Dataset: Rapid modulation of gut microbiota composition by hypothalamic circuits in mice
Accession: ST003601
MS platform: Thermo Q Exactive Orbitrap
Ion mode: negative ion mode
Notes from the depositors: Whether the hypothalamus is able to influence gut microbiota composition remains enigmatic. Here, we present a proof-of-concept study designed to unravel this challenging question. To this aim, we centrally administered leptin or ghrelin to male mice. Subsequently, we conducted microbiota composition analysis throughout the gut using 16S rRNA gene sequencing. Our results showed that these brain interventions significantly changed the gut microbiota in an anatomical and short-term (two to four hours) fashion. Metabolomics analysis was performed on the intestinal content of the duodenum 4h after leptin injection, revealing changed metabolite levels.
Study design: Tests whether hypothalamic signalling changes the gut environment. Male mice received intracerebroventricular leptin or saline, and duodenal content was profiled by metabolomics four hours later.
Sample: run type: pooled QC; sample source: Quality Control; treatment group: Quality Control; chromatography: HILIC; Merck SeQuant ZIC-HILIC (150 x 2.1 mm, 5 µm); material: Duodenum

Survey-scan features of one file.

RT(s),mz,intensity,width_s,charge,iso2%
1256,143.0724,3.5e4,26,-,-
1256,62.9853,3.3e4,29,-,-
1256,213.9173,2.3e4,48,-,-
1260,138.8614,3.8e4,58,-,-
1263,162.9834,3.5e4,39,-,-
1263,187.9351,2.6e4,35,-,-
1266,132.8691,4.9e5,363,-,-
1266,91.0153,1.7e5,45,-,-
1266,144.0465,4.1e4,90,-,-
1266,127.0413,2.8e4,29,-,-
1269,68.9958,3.2e5,51,-,-
1269,343.8942,4.0e4,42,-,-
1269,317.8304,4.0e4,19,-,-
1269,239.9040,4.0e4,22,-,-
1269,265.8511,3.2e4,29,-,-
1269,255.2330,3.0e4,26,-,-
1272,90.9812,4.4e5,58,-,-
1276,91.0284,3.1e5,19,-,-
1276,91.0974,4.2e4,42,-,-
1276,113.0258,4.1e4,48,-,-
1276,160.0625,3.7e4,29,-,-
1276,182.8976,3.3e4,38,-,-
1279,190.0190,5.8e4,16,-,-
1279,189.8707,3.9e4,51,-,-
1279,125.8738,2.7e4,19,-,-
1282,188.9339,5.3e4,135,-,-
1285,295.2278,5.4e4,29,-,-
1285,143.0725,3.0e4,32,-,-
1289,91.0274,4.7e5,19,-,-
1289,195.8116,2.0e5,29,-,-
1289,197.8087,1.7e5,29,-,-
1289,92.9287,8.1e4,48,-,-
1289,275.9058,7.0e4,23,-,-
1289,69.0095,5.2e4,119,-,-
1289,185.8461,4.4e4,64,-,-
1289,219.8460,4.1e4,29,-,-
1289,140.0366,4.1e4,71,-,-
1289,82.9465,3.6e4,32,-,-
1292,229.0056,6.2e4,13,-,-
1292,192.0345,4.6e4,119,-,-
1292,325.2385,4.2e4,26,-,-
1292,136.9109,3.7e4,23,-,-
1292,256.8222,2.7e4,23,-,-
1295,90.9938,1.7e5,29,-,-
1295,91.0150,1.6e5,16,-,-
1295,91.0169,1.0e5,51,-,-
1295,213.9113,4.2e4,141,-,-
1295,221.9031,2.9e4,26,-,-
1298,228.9991,1.4e5,51,-,-
1298,240.9111,6.7e4,74,-,-
1298,175.0259,4.0e4,84,-,-
1298,210.9323,3.5e4,39,-,-
1301,116.9084,4.0e4,29,-,-
1301,169.0630,3.0e4,32,-,-
1305,229.0058,6.9e4,45,-,-
1305,187.8718,5.6e4,32,-,-
1308,182.9977,9.1e4,106,-,-
1308,170.9453,5.3e4,151,-,-
1308,118.9053,4.5e4,39,-,-
1308,153.0316,2.8e4,26,-,-
1311,62.9853,4.0e4,74,-,-
1311,216.8847,3.5e4,23,-,-
1314,226.9097,3.5e4,45,-,-
1314,188.8587,3.3e4,22,-,-
1317,138.8613,3.3e4,19,-,-
1321,178.9782,5.8e4,80,-,-
1321,94.9725,5.4e4,54,-,-
1321,400.2791,4.9e4,167,-,-
1321,185.0575,4.4e4,80,-,-
1321,216.8847,3.9e4,16,-,-
1321,128.8793,3.6e4,45,-,-
1321,450.2862,3.5e4,48,-,-
1321,248.0778,3.3e4,29,-,-
1321,227.1404,3.1e4,29,-,-
1321,260.9160,3.0e4,29,-,-
1324,131.0475,5.0e4,86,-,-
1327,92.0351,7.8e4,388,-,-
1327,343.8938,5.7e4,48,-,-
1327,265.8772,3.9e4,42,-,-
1327,228.0647,3.6e4,51,-,-
1327,199.8505,3.3e4,26,-,-
1327,154.0587,3.3e4,48,-,-
1330,91.0284,3.6e5,16,-,-
1330,82.9467,3.1e4,22,-,-
1333,68.9958,2.8e5,45,-,-
1333,313.0984,6.6e4,176,-,-
1333,265.9505,5.6e4,205,-,-
1333,304.2363,5.5e4,109,-,-
1333,119.0362,5.4e4,74,-,-
1333,172.0989,4.7e4,29,-,-
1337,91.0277,4.7e5,51,-,-
1337,91.0228,8.7e4,83,-,-
1340,123.0628,1.0e5,54,-,-
1340,197.8528,9.3e4,29,-,-
1340,187.8735,7.1e4,70,-,-
1340,183.8492,7.1e4,22,-,-
1340,132.0679,7.0e4,109,-,-
1340,189.8707,4.6e4,93,-,-
1340,84.9437,3.8e4,106,-,-
1340,295.2279,3.6e4,48,-,-
1340,162.8332,3.6e4,32,-,-
1340,199.1095,3.5e4,35,-,-
1340,187.9351,3.5e4,109,-,-
1340,200.0936,2.9e4,42,-,-
1343,187.8530,7.0e4,51,-,-
1343,195.8559,6.0e4,45,-,-
1343,113.0257,5.6e4,90,-,-
1343,143.0362,4.7e4,45,-,-
1343,155.8754,4.5e4,102,-,-
1343,311.2230,3.6e4,51,-,-
1343,269.0879,3.4e4,54,-,-
1343,220.9627,3.0e4,54,-,-
1346,90.9810,4.6e5,64,-,-
1346,122.0261,1.1e5,279,-,-
1346,168.8372,1.1e5,35,-,-
1346,172.8311,9.4e4,26,-,-
1346,113.0006,5.8e4,109,-,-
1346,147.0310,5.2e4,80,-,-
1346,160.0625,3.6e4,112,-,-
1346,177.0413,3.4e4,86,-,-
1349,105.0205,6.5e5,388,-,-
1349,170.8343,1.5e5,38,-,-
1349,199.8056,1.2e5,58,-,-
1349,91.9907,7.5e4,118,-,-
1349,326.9036,6.1e4,189,-,-
1349,178.9213,5.4e4,151,-,-
1349,94.9259,5.1e4,38,-,-
1349,199.8875,4.5e4,102,-,-
1349,205.8404,4.2e4,86,-,-
1349,82.9466,4.1e4,54,-,-
1349,159.0674,4.0e4,135,-,-
1349,135.0519,3.6e4,51,-,-
1349,221.9031,3.3e4,13,-,-
1349,213.1250,2.5e4,26,-,-
1353,91.0148,1.6e5,26,-,-
1353,182.9975,9.3e4,83,-,-
1353,190.0188,6.6e4,67,-,-
1353,137.0368,5.3e4,67,-,-
1353,170.8850,4.9e4,67,-,-
1353,195.9065,4.7e4,64,-,-
1353,216.8846,4.1e4,26,-,-
1353,136.9110,4.0e4,58,-,-
1353,182.8976,4.0e4,29,-,-
1356,91.0182,9.4e4,90,-,-
1356,210.8678,7.0e4,138,-,-
1356,144.9930,3.2e4,29,-,-
1359,130.0885,2.4e5,16,-,-
1359,209.0673,2.3e5,32,-,-
1359,148.0450,1.5e5,64,-,-
1359,219.0150,6.7e4,61,-,-
1359,151.0623,5.6e4,90,-,-
1359,74.0249,5.4e4,86,-,-
1359,248.8871,4.1e4,128,-,-
1359,283.2644,3.1e4,19,-,-
1362,213.9173,4.7e4,102,-,-
1362,292.9864,3.5e4,74,-,-
1365,191.8629,4.5e4,195,-,-
1365,467.3010,3.2e4,32,-,-
1369,75.0090,5.5e5,519,-,-
1369,92.9287,8.4e4,125,-,-
1369,124.0416,6.1e4,109,-,-
1369,124.8923,5.3e4,38,-,-
1372,91.0279,4.5e5,42,-,-
1372,90.9823,1.8e5,19,-,-
1372,177.9065,4.0e4,51,-,-
1372,188.8587,3.7e4,45,-,-
1372,155.0476,3.1e4,38,-,-
1375,68.9958,3.1e5,38,-,-
1375,180.9740,1.8e5,397,-,-
1375,92.0107,1.1e5,29,-,-
1375,295.2277,4.4e4,54,-,-
1375,243.0099,3.2e4,26,-,-
1375,447.2749,3.1e4,38,-,-
1378,90.9812,4.6e5,42,-,-
1378,92.9755,1.3e5,577,-,-
1378,104.9550,7.8e4,308,-,-
1378,453.2862,6.3e4,26,-,-
1378,118.0242,4.5e4,54,-,-
1381,115.0162,5.7e4,189,-,-
1381,229.1558,4.2e4,26,-,-
1381,214.8919,3.5e4,42,-,-
1385,175.0257,3.8e4,35,-,-
1388,91.0151,1.7e5,38,-,-
1388,140.0366,6.8e4,54,-,-
1388,156.0677,6.3e4,144,-,-
1388,174.0418,5.2e4,112,-,-
1388,152.9971,4.9e4,122,-,-
1388,176.0395,4.3e4,29,-,-
1388,450.2862,4.1e4,83,-,-
1388,256.8218,3.6e4,51,-,-
1391,68.9958,3.0e5,26,-,-
1391,90.9891,1.0e5,80,-,-
1391,221.9033,3.7e4,45,-,-
1394,91.0100,2.6e5,29,-,-
1394,182.9973,9.7e4,70,-,-
1394,224.9998,7.1e4,99,-,-
1394,317.8305,5.4e4,45,-,-
1394,217.8780,4.3e4,67,-,-
1394,173.9664,4.3e4,93,-,-
1397,316.9213,9.0e4,45,-,-
